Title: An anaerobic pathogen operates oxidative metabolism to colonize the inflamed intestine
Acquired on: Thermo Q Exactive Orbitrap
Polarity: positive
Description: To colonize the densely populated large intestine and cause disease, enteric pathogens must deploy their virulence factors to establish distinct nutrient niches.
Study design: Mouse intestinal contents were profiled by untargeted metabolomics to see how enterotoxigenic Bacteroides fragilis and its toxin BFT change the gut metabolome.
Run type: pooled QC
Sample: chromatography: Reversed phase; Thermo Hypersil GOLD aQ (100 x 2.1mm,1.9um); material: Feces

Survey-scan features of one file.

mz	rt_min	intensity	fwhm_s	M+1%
212.1030	1.71	1.3e6	3	11
257.1130	1.71	7.8e5	3	-
374.2397	1.71	1.5e6	3	22
187.6236	1.71	1.3e6	2	-
98.5122	1.71	9.2e5	19	-
334.1606	1.71	9.2e5	3	-
302.1346	1.71	9.0e5	7	21
371.2288	1.72	1.8e6	5	20
387.2712	1.72	1.0e6	3	18
442.2282	1.72	9.6e5	2	22
194.1395	1.73	1.4e6	3	22
281.6345	1.73	1.2e6	4	35
344.6903	1.73	1.2e6	3	32
328.1601	1.73	1.0e6	3	19
212.1156	1.73	1.2e6	3	22
322.1859	1.73	9.3e5	3	15
198.0762	1.73	7.8e5	5	-
254.1611	1.74	1.8e6	3	12
405.1617	1.74	1.4e6	4	17
317.1819	1.74	7.6e5	4	24
332.1450	1.74	7.2e5	11	19
237.0905	1.74	7.1e5	3	-
359.2651	1.75	2.0e6	3	19
403.2299	1.75	9.0e5	3	14
313.1504	1.75	7.6e5	4	-
180.1364	1.75	4.2e6	3	17
288.2029	1.75	1.4e6	3	13
200.1030	1.75	1.2e6	3	9
202.1186	1.75	6.9e5	3	17
625.1587	1.76	9.1e5	4	-
184.0606	1.76	3.5e6	3	10
462.1830	1.76	3.1e6	4	22
127.0502	1.76	2.0e6	3	6
620.2033	1.76	9.6e5	4	-
229.1185	1.77	2.4e6	4	12
415.1823	1.77	1.3e6	3	19
264.1013	1.77	1.0e6	3	9
299.0819	1.77	9.9e5	3	24
233.1135	1.77	1.5e6	3	12
276.1442	1.77	9.7e5	3	13
140.0343	1.77	9.0e5	3	-
261.1446	1.78	3.9e6	3	13
253.0819	1.78	1.3e6	3	13
86.0605	1.78	9.3e5	6	-
247.1289	1.79	3.9e6	3	12
160.0969	1.79	3.2e6	3	8
180.0881	1.79	1.2e6	3	8
303.1663	1.79	1.2e6	4	15
284.1241	1.79	9.7e5	4	15
223.6343	1.79	9.1e5	3	27
446.2607	1.79	8.3e5	3	19
292.2019	1.79	3.3e6	3	16
190.1075	1.79	1.3e6	4	-
147.0441	1.79	1.3e6	3	12
294.1546	1.80	2.0e6	8	16
260.1606	1.80	1.4e6	3	12
146.1653	1.80	8.9e5	3	-
153.0408	1.80	8.6e5	3	-
285.0830	1.80	1.5e6	3	10
388.1350	1.80	1.3e6	3	19
244.2021	1.80	8.9e5	4	12
465.2744	1.80	7.5e5	4	50
234.0874	1.81	1.6e6	3	12
475.2876	1.81	9.0e5	3	24
140.0820	1.82	4.1e6	3	7
238.1474	1.82	1.0e6	3	25
273.1445	1.82	9.8e5	3	16
187.1555	1.82	3.3e6	3	9
217.1548	1.82	1.4e6	4	15
283.1401	1.83	2.5e6	3	14
169.0609	1.83	1.5e6	3	-
146.0812	1.84	9.2e5	3	-
260.1969	1.85	3.4e6	3	12
272.2024	1.85	3.0e6	3	26
342.1659	1.85	1.7e6	3	17
362.1555	1.85	1.1e6	4	-
294.2176	1.85	1.0e6	3	18
278.1169	1.85	6.6e5	4	-
296.1605	1.85	6.7e5	3	-
381.2130	1.85	6.6e5	2	-
207.0799	1.86	1.5e6	3	-
376.1713	1.86	9.2e5	3	-
517.2253	1.86	7.9e5	3	-
281.1494	1.86	6.6e5	3	-
265.1946	1.87	1.7e6	3	31
188.0918	1.87	1.3e6	3	13
177.1323	1.87	1.0e6	3	28
134.1061	1.88	1.7e6	3	-
304.1503	1.88	8.0e5	3	-
347.1560	1.88	3.4e6	6	14
472.2822	1.88	2.4e6	4	15
132.0941	1.88	1.2e6	2	-
131.7175	1.88	7.8e5	4	-
494.2104	1.89	3.0e6	3	26
113.9637	1.89	8.5e5	52	-
132.4876	1.89	7.2e5	3	-
271.1287	1.89	7.9e5	4	-
228.0503	1.90	2.7e6	4	12
345.1807	1.90	8.1e5	2	22
387.2712	1.90	7.5e5	3	22
472.7837	1.90	1.2e6	4	-
237.0870	1.90	9.3e5	3	12
212.1030	1.91	3.6e6	4	10
221.0956	1.91	1.4e6	4	13
247.1288	1.91	1.4e6	3	-
194.1395	1.91	1.3e6	3	26
259.0926	1.91	9.8e5	3	-
307.1223	1.91	8.7e5	3	19
127.0502	1.91	7.3e5	3	-
159.1493	1.92	1.2e6	3	9
410.1670	1.92	2.3e6	4	20
333.1766	1.92	8.2e5	5	12
273.1444	1.93	1.4e6	3	15
186.0762	1.93	9.7e5	4	11
298.1146	1.93	3.9e6	3	11
85.0847	1.93	1.7e6	2	-
154.0499	1.93	1.0e6	3	-
215.1391	1.95	5.0e6	3	11
285.1557	1.95	1.0e6	5	14
228.1707	1.95	9.8e5	3	-
261.1445	1.96	5.0e6	3	13
347.1923	1.96	8.5e5	4	25
288.2029	1.97	1.1e6	3	13
108.5448	1.97	7.9e5	4	-
151.0966	1.98	4.5e6	3	7
168.1231	1.98	2.4e6	3	7
150.0551	1.98	1.4e6	3	9
173.0786	1.98	1.1e6	3	7
374.1972	1.98	8.5e5	3	13
182.0813	1.98	1.3e6	3	13
141.9587	1.98	8.7e5	119	-
325.6714	1.98	6.5e5	3	28
196.0640	1.99	3.8e6	3	6
126.0220	1.99	1.1e6	3	-
269.1132	2.00	1.7e6	4	15
116.1069	2.00	9.8e5	3	-
218.1388	2.01	9.6e5	3	12
334.1607	2.01	6.8e5	4	14
224.1110	2.01	6.6e5	3	11
221.0922	2.02	1.7e6	3	12
226.1187	2.03	2.2e6	3	21
451.2301	2.03	7.7e5	3	27
160.0758	2.03	1.2e6	3	9
320.1452	2.04	1.6e6	4	13
737.3201	2.04	8.2e5	4	37
189.1235	2.04	3.6e6	3	9
279.1010	2.04	6.9e5	3	14
213.0870	2.05	1.6e6	4	11
299.1350	2.05	1.3e6	3	13
206.1024	2.05	1.3e6	3	9
296.1242	2.05	9.3e5	4	13
280.1292	2.05	6.9e5	3	13
118.0862	2.06	2.1e6	5	-
214.1187	2.06	9.5e5	4	13
301.1506	2.06	9.5e5	4	13
276.1555	2.06	9.1e5	3	-
333.1921	2.07	7.8e5	4	19
144.0656	2.07	7.2e5	5	8
303.1663	2.08	8.4e5	4	13
160.1333	2.08	9.2e5	5	9
217.4590	2.09	1.6e6	4	39
212.1338	2.09	6.6e5	4	22
190.1075	2.10	2.6e6	8	9
239.1027	2.10	2.3e6	4	13
325.6846	2.10	1.9e6	4	34
284.1605	2.10	1.4e6	5	12
361.1716	2.10	6.8e5	5	17
294.1813	2.11	8.4e5	4	15
253.1183	2.13	1.2e6	4	13
118.0862	2.13	2.0e6	6	-
318.1660	2.14	1.0e6	4	15
310.1398	2.14	8.2e5	4	14
180.1021	2.15	2.3e6	4	10
337.0795	2.15	2.0e6	4	12
204.0868	2.15	1.4e6	6	-
306.1659	2.15	8.9e5	3	12
317.1820	2.17	7.8e5	4	13
283.1401	2.18	7.5e5	4	13
283.1038	2.19	1.6e6	4	13
306.1483	2.19	1.2e6	4	-
151.0616	2.19	1.2e6	4	6
356.1201	2.22	1.6e6	3	13
174.1491	2.22	7.5e5	4	11
179.1286	2.23	6.9e5	7	22
259.1290	2.24	7.8e5	4	13
283.1290	2.24	6.6e5	4	16
233.1134	2.25	1.2e6	8	11
332.1784	2.25	7.2e5	3	36
245.1609	2.27	1.2e6	3	11
303.1453	2.27	1.3e6	3	-
189.1235	2.29	2.3e6	3	9
347.1560	2.29	8.7e5	5	13
322.1066	2.29	8.6e5	4	10
118.0862	2.29	2.1e6	2	-
190.1076	2.29	1.7e6	4	10
417.2343	2.29	7.2e5	4	24
182.0926	2.30	1.3e6	4	9
253.1183	2.30	1.6e6	3	13
263.1029	2.31	9.0e5	3	16
247.1112	2.31	1.1e6	4	-
379.1281	2.32	1.4e6	4	14
265.0853	2.32	1.3e6	4	11
205.1079	2.33	6.6e5	4	-
187.1442	2.33	2.0e6	3	21
118.0862	2.34	2.1e6	5	-
380.1121	2.34	1.1e6	5	11
373.2809	2.34	8.8e5	3	-
314.1444	2.34	8.0e5	4	15
318.1661	2.34	7.0e5	4	14
311.1238	2.35	1.1e6	4	15
113.9637	2.35	6.5e5	5	-
317.1819	2.35	6.5e5	4	-
342.1660	2.36	3.3e6	5	17
194.0675	2.38	2.2e6	3	7
196.1225	2.38	1.2e6	3	-
391.2373	2.38	7.8e5	4	21
188.1283	2.39	8.0e5	4	-
334.1608	2.39	7.6e5	11	16
256.1768	2.39	1.4e6	4	14
361.1981	2.39	9.6e5	4	18
361.1717	2.41	3.2e6	4	16
255.1452	2.41	2.0e6	4	11
294.1449	2.41	1.2e6	4	17
306.1449	2.41	1.5e6	3	16
263.0962	2.43	1.0e6	4	19
113.9637	2.43	7.0e5	6	-
127.0502	2.46	5.0e6	1	-
118.0862	2.46	2.2e6	5	-
304.1503	2.47	1.1e6	8	13
246.0374	2.48	2.1e6	4	12
206.0450	2.48	1.2e6	4	11
250.1286	2.48	7.7e5	4	12
215.1392	2.49	1.0e6	34	12
243.0977	2.50	2.4e6	4	10
265.0796	2.50	1.2e6	4	10
332.6848	2.50	9.0e5	3	28
118.0862	2.50	2.3e6	4	-
294.1814	2.50	1.1e6	6	18
113.9637	2.50	7.2e5	3	-
267.1340	2.53	2.2e6	4	14
410.1381	2.53	1.5e6	4	22
279.1340	2.55	8.4e5	4	17
288.1428	2.55	6.9e5	4	25
113.9637	2.55	6.5e5	2	-
414.2024	2.57	1.1e6	4	-
432.2446	2.58	8.0e5	4	19
100.1123	2.59	8.4e5	4	8
243.1341	2.59	7.0e5	4	11
281.1132	2.60	8.3e5	4	15
431.2501	2.61	1.2e6	4	-
118.0862	2.63	2.1e6	2	-
297.1082	2.64	1.6e6	4	14
260.1605	2.65	1.1e6	4	11
247.1290	2.66	3.0e6	4	12
276.1079	2.66	1.1e6	5	13
426.2234	2.66	8.8e5	5	25
201.1473	2.67	1.0e6	4	19
118.0862	2.68	2.1e6	1	-
218.0960	2.68	1.4e6	4	8
196.1225	2.68	7.1e5	4	21
328.1866	2.70	8.1e5	4	14
118.0862	2.71	2.2e6	1	-
197.1286	2.71	1.0e6	4	24
346.1608	2.72	2.5e6	5	15
128.1310	2.72	1.1e6	1	-
368.1429	2.72	1.0e6	5	15
98.5122	2.72	7.9e5	3	-
362.1556	2.74	2.0e6	4	16
279.1010	2.74	1.2e6	4	-
322.1871	2.76	9.3e5	3	14
210.1254	2.76	8.5e5	3	24
419.2433	2.76	6.8e5	3	21
127.1247	2.77	2.2e6	4	16
419.1772	2.77	9.7e5	5	21
109.0918	2.77	7.2e5	2	-
118.0861	2.77	2.2e6	3	-
173.1303	2.78	5.2e6	4	-
231.1340	2.79	2.2e6	4	11
318.1658	2.80	6.9e5	4	-
103.0542	2.81	1.0e6	1	-
98.5122	2.81	9.2e5	5	-
154.0499	2.82	1.7e6	4	9
334.1606	2.83	3.1e6	4	16
272.1239	2.83	1.1e6	3	11
113.9636	2.83	7.5e5	15	-
100.0758	2.84	1.7e6	5	10
103.0543	2.84	5.3e6	3	8
118.0861	2.84	2.3e6	4	-
188.0682	2.85	1.6e6	4	-
131.0492	2.85	1.5e6	4	12
149.0598	2.85	1.2e6	4	14
167.0834	2.85	1.1e6	3	-
375.1873	2.85	1.0e6	4	-
107.0491	2.85	9.2e5	4	-
289.0917	2.85	7.4e5	4	-
91.0544	2.85	7.3e5	4	-
382.1428	2.85	7.2e5	5	-
331.1650	2.85	1.8e6	3	23
98.5122	2.86	9.2e5	6	-
103.0543	2.87	4.2e6	3	-
288.1917	2.88	8.4e5	4	14
285.1557	2.88	6.6e5	4	13
263.1172	2.88	8.8e5	5	11
83.0609	2.89	7.7e5	8	8
231.1453	2.89	1.4e6	5	9
260.0918	2.90	1.0e6	4	-
373.2809	2.91	9.3e5	4	20
187.1442	2.91	2.1e6	5	20
118.0862	2.92	2.3e6	9	-
113.9637	2.97	6.7e5	3	-
318.1659	2.98	8.9e5	5	14
311.1238	2.99	1.3e6	5	15
118.0862	3.00	2.1e6	1	-
324.1717	3.01	7.9e5	5	40
374.1977	3.01	6.6e5	4	37
113.9637	3.04	6.8e5	6	-
118.0862	3.04	2.2e6	3	-
425.2394	3.05	3.6e6	4	23
200.0918	3.05	2.1e6	4	10
279.0976	3.05	1.6e6	5	15
224.0918	3.05	8.1e5	5	12
213.1234	3.06	1.0e6	5	23
100.0759	3.06	1.2e6	5	7
160.0969	3.07	8.2e5	5	-
187.1442	3.07	1.6e6	4	18
315.1702	3.10	1.6e6	4	24
118.0862	3.11	2.2e6	5	-
98.5122	3.13	7.6e5	4	-
336.1553	3.13	1.2e6	4	17
118.0862	3.15	2.1e6	2	-
295.1290	3.20	2.1e6	4	15
550.2721	3.20	8.1e5	4	25
113.9637	3.20	6.6e5	2	-
118.0862	3.21	2.1e6	2	-
271.1288	3.24	9.9e5	5	12
304.1503	3.25	1.2e6	4	14
98.5122	3.27	8.5e5	7	-
113.9637	3.27	7.0e5	5	-
227.1027	3.27	3.6e6	6	11
246.1449	3.27	2.4e6	5	11
118.0862	3.27	2.1e6	4	-
286.1761	3.27	6.9e5	6	16
331.1975	3.28	1.7e6	4	18
260.1606	3.29	2.5e6	4	12
442.2296	3.29	8.4e5	4	20
83.0609	3.29	7.1e5	8	-
249.1268	3.30	1.0e6	4	12
201.1711	3.30	7.7e5	4	11
398.1414	3.31	4.7e6	4	16
302.1767	3.31	1.6e6	3	26
267.1468	3.31	9.5e5	3	24
420.1233	3.31	6.8e5	4	15
425.2394	3.31	2.2e6	4	23
118.0862	3.33	2.2e6	5	-
85.0846	3.33	1.8e6	7	-
281.1496	3.33	1.4e6	4	-
486.2464	3.33	8.2e5	5	-
90.5262	3.33	6.7e5	63	-
362.1557	3.34	3.5e6	4	15
439.6767	3.34	1.6e6	4	44
294.1813	3.37	2.1e6	4	16
363.1410	3.37	9.0e5	4	17
113.9637	3.37	6.7e5	3	-
118.0862	3.38	2.1e6	4	-
201.1473	3.38	7.7e5	3	21
212.1493	3.40	1.6e6	3	9
217.1048	3.40	1.3e6	3	8
98.5122	3.40	9.1e5	3	-
257.2474	3.40	6.9e5	1	-
242.0999	3.42	2.6e6	4	10
367.2050	3.42	2.6e6	3	23
461.2104	3.42	1.8e6	3	20
196.0969	3.42	9.6e5	3	13
113.9637	3.42	6.9e5	3	-
384.1149	3.43	1.3e6	3	15
118.0862	3.44	2.0e6	1	-
316.1867	3.44	8.3e5	5	14
318.2023	3.44	6.8e5	4	14
85.0846	3.46	1.8e6	7	-
312.1302	3.47	5.3e6	3	12
158.0813	3.47	8.9e5	11	-
368.1452	3.48	1.0e6	3	15
304.1503	3.54	2.6e6	4	14
219.1341	3.55	4.9e6	4	9
416.2868	3.56	7.1e5	3	20
118.0862	3.57	2.1e6	3	-
261.1446	3.58	4.2e6	4	13
247.1290	3.58	1.6e6	4	12
243.1341	3.58	8.2e5	4	13
362.1558	3.58	8.3e5	4	17
259.1710	3.59	1.0e6	3	26
341.1567	3.61	1.0e6	3	-
492.1839	3.61	9.2e5	3	27
118.0862	3.63	1.9e6	1	-
451.7690	3.64	6.9e5	3	43
246.1450	3.64	2.7e6	4	10
301.5151	3.64	6.7e5	3	52
373.2809	3.65	9.5e5	3	19
196.0970	3.65	7.0e5	3	13
187.1443	3.65	2.1e6	3	23
